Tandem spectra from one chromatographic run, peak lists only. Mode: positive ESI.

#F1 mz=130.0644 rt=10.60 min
peak_mz = 74.033; 84.081; 85.119; 86.029; 87.024; 94.083; 99.127; 100.115; 102.124; 103.067; 110.090; 113.105; 116.157
RA = 14; 100; 16; 15; 33; 1; 6; 2; 44; 7; 1; 7; 1

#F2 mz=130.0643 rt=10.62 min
peak_mz = 57.968; 71.027; 72.078; 75.105; 84.051; 85.120; 87.044; 88.888; 97.095; 98.057; 101.072; 102.108; 110.063; 112.100; 113.126; 114.156; 114.988; 128.078
RA = 3; 1; 2; 2; 100; 9; 23; 1; 3; 10; 1; 37; 2; 30; 17; 2; 1; 3

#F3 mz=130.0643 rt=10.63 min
peak_mz = 60.085; 73.096; 75.028; 84.089; 86.103; 86.992; 89.039; 98.126; 99.107; 103.110; 110.148; 112.132; 113.113; 121.132
RA = 3; 1; 1; 100; 20; 30; 2; 15; 9; 4; 2; 22; 20; 2

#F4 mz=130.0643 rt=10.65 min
peak_mz = 58.078; 72.938; 84.058; 85.101; 86.071; 87.011; 88.093; 91.045; 96.999; 100.083; 101.126; 102.120; 103.058; 105.009; 112.084; 113.067
RA = 1; 2; 100; 9; 14; 36; 14; 4; 1; 1; 2; 60; 6; 2; 17; 11

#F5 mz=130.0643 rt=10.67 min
peak_mz = 71.018; 84.098; 85.109; 86.102; 87.023; 97.121; 98.134; 99.133; 102.135; 126.058
RA = 2; 100; 5; 19; 29; 1; 20; 9; 42; 2

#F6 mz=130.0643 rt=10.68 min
peak_mz = 57.080; 58.078; 74.039; 84.085; 85.028; 86.082; 86.999; 88.091; 91.094; 98.132; 99.133; 101.042; 102.075; 112.151; 113.134; 114.120; 115.143
RA = 4; 2; 11; 100; 10; 10; 38; 27; 3; 12; 7; 4; 53; 23; 13; 3; 3

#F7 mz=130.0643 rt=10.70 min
peak_mz = 71.087; 72.067; 84.107; 85.063; 86.091; 87.052; 96.882; 99.059; 100.127; 101.021; 102.107; 111.098; 112.125; 113.147; 115.060; 116.890
RA = 1; 2; 100; 13; 12; 29; 4; 8; 5; 4; 60; 1; 19; 14; 1; 1

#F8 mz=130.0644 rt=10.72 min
peak_mz = 73.051; 74.071; 84.097; 85.084; 86.050; 87.046; 88.108; 97.100; 99.124; 100.091; 102.124; 102.952; 126.104
RA = 2; 18; 100; 9; 23; 45; 20; 1; 6; 2; 68; 5; 2

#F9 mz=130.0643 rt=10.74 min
peak_mz = 52.029; 57.082; 71.090; 83.093; 86.007; 87.068; 89.997; 97.121; 99.081; 101.108; 102.114; 108.044; 112.108; 113.126; 121.039
RA = 2; 3; 2; 2; 56; 60; 1; 5; 18; 5; 100; 4; 43; 40; 3

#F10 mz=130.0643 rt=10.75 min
peak_mz = 84.090; 85.108; 86.030; 86.967; 97.136; 98.124; 99.112; 100.103; 100.994; 102.059; 102.995; 108.906; 112.121; 113.086; 116.099; 116.897; 121.110
RA = 100; 11; 17; 44; 2; 22; 7; 2; 1; 63; 3; 1; 18; 21; 1; 1; 2

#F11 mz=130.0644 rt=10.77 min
peak_mz = 57.990; 84.120; 86.095; 86.997; 89.089; 99.090; 100.102; 101.111; 102.125; 103.132; 110.100; 113.136; 116.074
RA = 2; 100; 16; 42; 1; 10; 3; 3; 67; 6; 3; 16; 2

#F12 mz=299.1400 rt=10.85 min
peak_mz = 183.124; 196.140; 197.133; 198.114; 210.186; 211.164; 212.153; 213.202; 222.282; 223.169; 225.175; 226.212; 227.198; 236.158; 238.210; 239.204; 240.208; 241.239; 253.245; 254.200; 255.229; 256.234; 257.215; 258.268; 264.222; 267.217; 269.214; 270.289; 271.255; 272.212; 280.261; 281.244; 282.196; 283.203; 284.210; 285.201
RA = 2; 2; 2; 6; 2; 4; 5; 1; 1; 1; 5; 11; 4; 2; 6; 14; 19; 2; 6; 16; 14; 6; 13; 2; 2; 2; 4; 2; 100; 7; 1; 8; 16; 2; 28; 2

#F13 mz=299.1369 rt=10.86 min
peak_mz = 120.136; 196.129; 197.134; 198.118; 199.197; 210.176; 211.148; 212.116; 223.182; 225.125; 226.146; 227.160; 236.219; 238.132; 239.161; 240.166; 241.187; 252.125; 253.192; 254.188; 255.201; 256.192; 257.188; 258.228; 264.111; 267.202; 269.213; 270.208; 271.199; 272.167; 280.287; 281.224; 282.183; 283.174; 284.174; 285.170
RA = 1; 2; 2; 6; 1; 2; 5; 6; 1; 6; 11; 6; 2; 6; 17; 18; 3; 1; 5; 15; 15; 7; 16; 2; 2; 2; 4; 3; 100; 10; 1; 9; 17; 3; 28; 3

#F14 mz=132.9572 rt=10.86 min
peak_mz = 87.073; 88.000; 88.946; 90.083; 91.087; 101.042; 105.077; 106.045; 119.014
RA = 8; 4; 56; 2; 8; 54; 100; 3; 1

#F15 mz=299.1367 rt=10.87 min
peak_mz = 183.066; 196.155; 197.081; 198.112; 199.127; 210.148; 211.112; 212.111; 213.139; 223.109; 225.138; 226.139; 227.139; 229.201; 236.149; 238.163; 239.178; 240.192; 241.232; 253.161; 254.156; 255.196; 256.168; 257.180; 258.139; 264.149; 267.186; 269.191; 270.241; 271.184; 272.181; 281.222; 282.185; 283.220; 284.172; 285.214
RA = 1; 1; 2; 6; 1; 1; 5; 8; 1; 2; 6; 13; 6; 2; 1; 6; 19; 20; 3; 6; 15; 15; 8; 15; 2; 2; 1; 4; 2; 100; 13; 10; 16; 3; 25; 5

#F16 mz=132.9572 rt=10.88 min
peak_mz = 87.051; 88.001; 88.977; 90.071; 91.071; 101.025; 105.076; 106.131; 115.122
RA = 6; 3; 51; 2; 6; 44; 100; 2; 1

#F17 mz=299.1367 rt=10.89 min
peak_mz = 183.106; 196.157; 197.225; 198.151; 199.138; 211.156; 212.135; 213.124; 222.199; 225.190; 226.150; 227.188; 228.177; 229.160; 236.186; 238.186; 239.187; 240.190; 241.198; 253.304; 254.201; 255.202; 256.199; 257.229; 258.222; 266.193; 267.202; 269.223; 270.175; 271.245; 272.254; 281.237; 282.214; 283.260; 284.187; 285.166
RA = 2; 1; 2; 6; 1; 5; 8; 1; 2; 6; 14; 6; 1; 1; 3; 7; 17; 22; 3; 5; 16; 17; 6; 16; 2; 1; 2; 5; 2; 100; 11; 12; 16; 3; 28; 3

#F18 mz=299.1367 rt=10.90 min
peak_mz = 183.107; 196.164; 197.103; 198.091; 199.176; 210.149; 211.143; 212.133; 213.101; 223.177; 225.124; 226.141; 227.153; 236.235; 238.155; 239.159; 240.180; 241.199; 252.175; 253.213; 254.202; 255.209; 256.230; 257.180; 258.181; 263.257; 267.262; 269.179; 270.195; 271.213; 272.190; 281.211; 282.207; 283.188; 284.151; 285.292
RA = 2; 2; 2; 5; 2; 2; 5; 8; 1; 1; 7; 14; 7; 2; 7; 19; 21; 4; 2; 8; 17; 20; 8; 16; 3; 1; 3; 4; 2; 100; 12; 12; 15; 3; 27; 5

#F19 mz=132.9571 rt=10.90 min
peak_mz = 86.077; 87.105; 88.967; 90.033; 91.066; 97.065; 101.040; 105.071; 105.979; 115.124
RA = 4; 9; 57; 2; 5; 1; 53; 100; 5; 2

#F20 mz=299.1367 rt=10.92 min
peak_mz = 197.134; 198.100; 199.181; 210.203; 211.118; 212.154; 223.106; 225.135; 226.137; 227.168; 228.242; 229.243; 230.257; 236.188; 238.178; 239.180; 240.147; 241.143; 252.195; 253.204; 254.185; 255.205; 256.177; 257.190; 258.256; 266.298; 267.214; 269.174; 270.227; 271.243; 272.194; 281.221; 282.169; 283.177; 284.169; 285.225
RA = 3; 5; 2; 2; 6; 8; 2; 7; 14; 6; 1; 1; 1; 2; 7; 20; 23; 4; 1; 7; 18; 17; 8; 17; 2; 2; 2; 5; 2; 100; 13; 11; 18; 3; 29; 4

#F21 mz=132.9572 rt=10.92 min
peak_mz = 87.035; 88.078; 89.007; 90.049; 91.060; 101.044; 103.032; 105.095; 106.070; 115.130
RA = 10; 6; 53; 2; 6; 53; 2; 100; 3; 1

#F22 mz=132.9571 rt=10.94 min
peak_mz = 87.123; 88.086; 88.958; 90.064; 101.008; 105.121; 106.080; 119.097
RA = 5; 6; 55; 1; 46; 100; 2; 2

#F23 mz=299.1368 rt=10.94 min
peak_mz = 183.152; 196.116; 197.115; 198.148; 199.218; 211.144; 212.170; 222.231; 223.202; 225.164; 226.150; 227.163; 229.202; 236.236; 238.155; 239.182; 240.159; 241.235; 253.201; 254.215; 255.217; 256.241; 257.233; 258.194; 266.213; 267.203; 269.214; 270.192; 271.232; 272.214; 280.344; 281.250; 282.176; 283.167; 284.201; 285.249
RA = 2; 2; 2; 5; 2; 5; 7; 1; 1; 6; 13; 5; 2; 2; 7; 19; 23; 3; 6; 15; 15; 7; 16; 2; 1; 3; 4; 2; 100; 11; 1; 12; 16; 2; 30; 3

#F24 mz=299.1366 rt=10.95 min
peak_mz = 196.055; 197.079; 198.200; 199.149; 210.203; 211.105; 212.146; 223.119; 224.189; 225.136; 226.166; 227.160; 229.180; 230.169; 236.224; 238.146; 239.160; 240.162; 241.132; 253.176; 254.200; 255.205; 256.199; 257.179; 258.150; 263.140; 264.261; 267.174; 269.212; 271.206; 272.189; 281.174; 282.193; 283.229; 284.180; 285.183
RA = 2; 2; 6; 2; 2; 5; 8; 1; 1; 7; 13; 7; 1; 2; 2; 6; 19; 20; 3; 6; 15; 18; 8; 17; 2; 1; 2; 3; 4; 100; 13; 12; 17; 3; 28; 4

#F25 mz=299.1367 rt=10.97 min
peak_mz = 120.130; 183.173; 197.105; 198.121; 199.139; 210.201; 211.172; 212.184; 213.215; 223.148; 225.182; 226.167; 227.185; 229.256; 236.195; 238.211; 239.198; 240.143; 241.157; 253.235; 254.218; 255.227; 256.224; 257.203; 258.295; 264.305; 266.275; 267.269; 269.214; 271.208; 272.267; 281.254; 282.218; 283.192; 284.226; 285.208
RA = 1; 1; 2; 7; 2; 2; 6; 7; 2; 1; 7; 13; 6; 1; 2; 7; 17; 21; 3; 6; 16; 15; 8; 16; 2; 2; 1; 3; 4; 100; 13; 12; 15; 3; 27; 4

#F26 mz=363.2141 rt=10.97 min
peak_mz = 147.117; 163.004; 171.197; 175.121; 183.099; 185.155; 187.109; 201.234; 209.150; 211.224; 223.182; 225.175; 239.212; 241.200; 243.157; 249.213; 251.212; 256.312; 257.226; 263.207; 267.234; 269.256; 273.212; 279.241; 281.242; 285.243; 291.244; 297.265; 299.287; 309.253; 309.904; 315.272; 317.277; 327.290; 335.175; 345.269
RA = 3; 3; 3; 3; 3; 3; 4; 3; 4; 3; 5; 4; 4; 8; 4; 9; 7; 3; 3; 5; 25; 15; 3; 7; 15; 7; 16; 22; 6; 53; 2; 6; 2; 100; 3; 57

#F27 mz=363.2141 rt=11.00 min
peak_mz = 121.095; 147.134; 171.129; 175.178; 185.133; 187.115; 197.128; 201.121; 209.173; 223.173; 225.165; 239.236; 241.221; 243.254; 249.216; 251.221; 263.246; 265.169; 267.236; 269.236; 273.208; 279.259; 281.275; 285.235; 287.292; 291.306; 297.282; 299.257; 301.372; 309.287; 315.280; 317.383; 327.266; 327.950; 335.232; 345.261
RA = 11; 5; 4; 3; 3; 4; 3; 3; 5; 6; 6; 4; 9; 3; 7; 8; 5; 4; 29; 15; 3; 8; 13; 6; 3; 19; 23; 6; 3; 61; 8; 3; 100; 4; 5; 69

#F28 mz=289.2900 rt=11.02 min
peak_mz = 88.121; 89.088; 106.106; 107.089; 271.336
RA = 27; 3; 100; 10; 10

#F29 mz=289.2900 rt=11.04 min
peak_mz = 85.121; 86.090; 88.124; 107.119; 257.153
RA = 5; 2; 100; 43; 2

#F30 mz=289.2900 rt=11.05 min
peak_mz = 88.124; 89.115; 106.138; 107.118
RA = 36; 5; 100; 13

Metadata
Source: Homo sapiens
Instrument: LTQ Orbitrap Velos (Thermo Scientific)
Material: maternal plasma
Title: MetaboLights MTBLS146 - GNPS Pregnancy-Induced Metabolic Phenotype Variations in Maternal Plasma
